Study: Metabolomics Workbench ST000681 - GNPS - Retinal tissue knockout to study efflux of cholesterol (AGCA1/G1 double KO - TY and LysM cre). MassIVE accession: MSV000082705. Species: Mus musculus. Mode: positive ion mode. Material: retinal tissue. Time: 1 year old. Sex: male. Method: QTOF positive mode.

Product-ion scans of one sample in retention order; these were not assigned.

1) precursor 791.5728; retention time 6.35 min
650.523 (999)
606.556 (244)
649.521 (96)
579.538 (90)
774.557 (85)
184.074 (76)
716.563 (42)
605.552 (27)

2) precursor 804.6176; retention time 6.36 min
650.524 (999)
791.555 (509)
746.569 (296)
804.610 (249)
606.556 (205)
184.074 (133)
649.521 (93)
605.552 (25)

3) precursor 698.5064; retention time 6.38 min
610.575 (999)
698.505 (690)
283.264 (382)
335.260 (219)
364.263 (126)
557.494 (78)
311.294 (47)
337.277 (33)
255.232 (29)
362.248 (22)

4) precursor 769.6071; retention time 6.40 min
580.539 (999)
579.536 (302)
628.530 (260)
627.527 (183)
752.553 (94)
626.525 (80)
184.074 (29)
340.293 (23)

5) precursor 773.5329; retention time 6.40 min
580.539 (999)
769.563 (546)
184.074 (354)
628.531 (333)
579.536 (114)
626.523 (69)
185.077 (53)
627.528 (53)
752.553 (53)

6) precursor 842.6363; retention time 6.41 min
773.588 (999)
784.585 (947)
657.573 (824)
701.548 (315)
184.074 (223)
656.567 (145)
580.537 (141)
769.557 (93)
655.567 (81)
773.516 (51)
628.531 (40)

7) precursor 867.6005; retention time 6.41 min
726.554 (999)
842.581 (217)
657.572 (156)
784.586 (155)
701.544 (73)
725.548 (63)
773.588 (50)
656.570 (26)
809.587 (24)

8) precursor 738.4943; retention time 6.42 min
184.074 (999)
734.570 (375)
186.078 (111)
185.076 (109)
496.338 (51)
125.000 (44)
478.331 (39)
187.081 (29)
551.504 (28)

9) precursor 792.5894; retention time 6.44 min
792.584 (999)
734.569 (928)
651.533 (360)
184.074 (286)
772.584 (184)
607.557 (35)
625.520 (33)

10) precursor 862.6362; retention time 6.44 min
734.570 (999)
792.589 (944)
651.534 (490)
862.630 (373)
184.073 (337)
806.568 (125)
607.556 (42)

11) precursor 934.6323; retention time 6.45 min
934.634 (999)
866.571 (522)
725.552 (511)
184.073 (173)
862.629 (91)
734.571 (78)
792.588 (76)
681.579 (66)
806.578 (45)
651.544 (19)
735.583 (13)

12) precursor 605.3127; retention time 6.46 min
605.308 (999)
575.303 (319)
117.010 (244)
347.182 (34)
75.000 (22)
603.383 (20)
291.108 (19)
